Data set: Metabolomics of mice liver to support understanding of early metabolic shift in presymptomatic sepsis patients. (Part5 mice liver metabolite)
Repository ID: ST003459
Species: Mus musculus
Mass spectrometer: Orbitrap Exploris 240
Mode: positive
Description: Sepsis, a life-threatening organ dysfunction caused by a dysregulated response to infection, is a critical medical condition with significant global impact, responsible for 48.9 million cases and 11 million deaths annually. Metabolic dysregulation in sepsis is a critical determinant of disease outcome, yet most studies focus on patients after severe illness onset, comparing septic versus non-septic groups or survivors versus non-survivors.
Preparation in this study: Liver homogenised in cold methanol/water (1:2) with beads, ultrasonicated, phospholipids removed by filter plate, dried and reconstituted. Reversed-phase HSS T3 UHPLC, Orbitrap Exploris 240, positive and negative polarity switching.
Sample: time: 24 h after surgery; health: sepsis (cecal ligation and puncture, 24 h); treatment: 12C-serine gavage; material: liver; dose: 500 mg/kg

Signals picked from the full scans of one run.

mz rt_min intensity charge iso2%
275.100 6.07 2.5e5 - -
456.767 6.07 2.4e5 - -
462.770 6.07 2.4e5 - -
260.161 6.07 2.0e5 - -
683.811 6.07 1.5e5 - -
606.877 6.08 1.3e6 2 -
302.219 6.08 1.1e6 - -
478.625 6.08 7.2e5 3 -
717.434 6.08 6.0e5 2 -
404.920 6.08 5.0e5 3 -
572.312 6.08 3.8e5 - -
157.083 6.08 2.7e5 - -
643.373 6.08 2.4e5 - -
525.651 6.08 1.9e5 3 -
515.282 6.08 1.7e5 - -
471.256 6.08 1.4e5 - -
511.250 6.09 1.1e6 2 -
300.199 6.09 1.1e6 2 -
449.258 6.09 7.7e5 3 -
447.738 6.09 6.3e5 2 -
302.111 6.09 6.1e5 - -
844.995 6.09 5.5e5 2 -
614.343 6.09 5.0e5 3 -
673.383 6.09 4.5e5 2 -
263.103 6.09 3.6e5 - -
435.271 6.09 3.6e5 - -
407.265 6.09 3.5e5 - -
570.993 6.09 3.4e5 3 -
581.639 6.09 3.0e5 3 -
527.219 6.09 2.9e5 - -
336.159 6.09 2.2e5 - -
361.209 6.09 1.7e5 - -
578.328 6.09 1.5e5 2 -
406.901 6.11 1.2e6 3 -
599.391 6.11 8.7e5 1 -
544.280 6.11 6.0e5 2 -
69.045 6.11 5.7e5 - -
710.398 6.11 5.1e5 2 -
473.935 6.11 3.3e5 3 -
595.992 6.11 2.5e5 3 -
304.187 6.11 2.5e5 - -
320.164 6.11 2.5e5 - -
437.237 6.11 1.4e5 - -
187.108 6.11 1.3e5 - -
587.345 6.12 1.3e6 3 -
294.145 6.12 1.2e6 - -
383.222 6.12 1.2e6 3 -
359.265 6.12 7.1e5 - -
573.836 6.12 5.7e5 - -
441.011 6.12 4.7e5 - -
440.760 6.12 4.6e5 2 -
326.168 6.12 4.3e5 - -
274.213 6.12 3.2e5 - -
332.218 6.12 3.0e5 - -
526.796 6.12 2.7e5 - -
388.255 6.12 2.6e5 - -
507.245 6.12 2.4e5 - -
297.094 6.12 1.3e5 - -
601.331 6.13 1.1e6 2 -
676.358 6.13 1.0e6 2 -
225.121 6.13 7.7e5 1 -
393.221 6.13 6.9e5 2 -
427.257 6.13 6.4e5 - -
223.108 6.13 5.3e5 - -
502.290 6.13 3.7e5 - -
497.277 6.13 3.4e5 2 -
570.640 6.13 3.3e5 - -
113.096 6.13 3.1e5 - -
222.149 6.13 3.0e5 - -
322.176 6.13 2.9e5 - -
158.118 6.13 2.4e5 - -
666.693 6.13 2.0e5 - -
348.177 6.13 2.0e5 - -
95.085 6.13 1.8e5 - -
177.112 6.13 1.5e5 - -
115.075 6.13 1.5e5 - -
146.118 6.14 1.5e6 - -
401.251 6.14 1.1e6 - -
396.213 6.14 1.1e6 1 -
203.139 6.14 6.2e5 - -
466.266 6.14 5.7e5 - -
458.309 6.14 4.1e5 - -
257.093 6.14 3.4e5 - -
715.882 6.14 3.1e5 - -
670.019 6.14 2.8e5 3 -
254.094 6.14 2.8e5 - -
164.074 6.14 2.6e5 - -
237.106 6.14 2.4e5 - -
76.548 6.14 2.3e5 - -
285.124 6.14 1.7e5 - -
276.134 6.15 4.9e5 - -
314.181 6.15 4.8e5 - -
395.732 6.15 4.6e5 - -
297.154 6.15 3.7e5 - -
414.236 6.15 3.3e5 3 -
598.016 6.15 2.6e5 - -
516.760 6.15 2.5e5 - -
132.102 6.15 2.5e5 - -
449.015 6.15 1.6e5 - -
508.272 6.15 1.6e5 - -
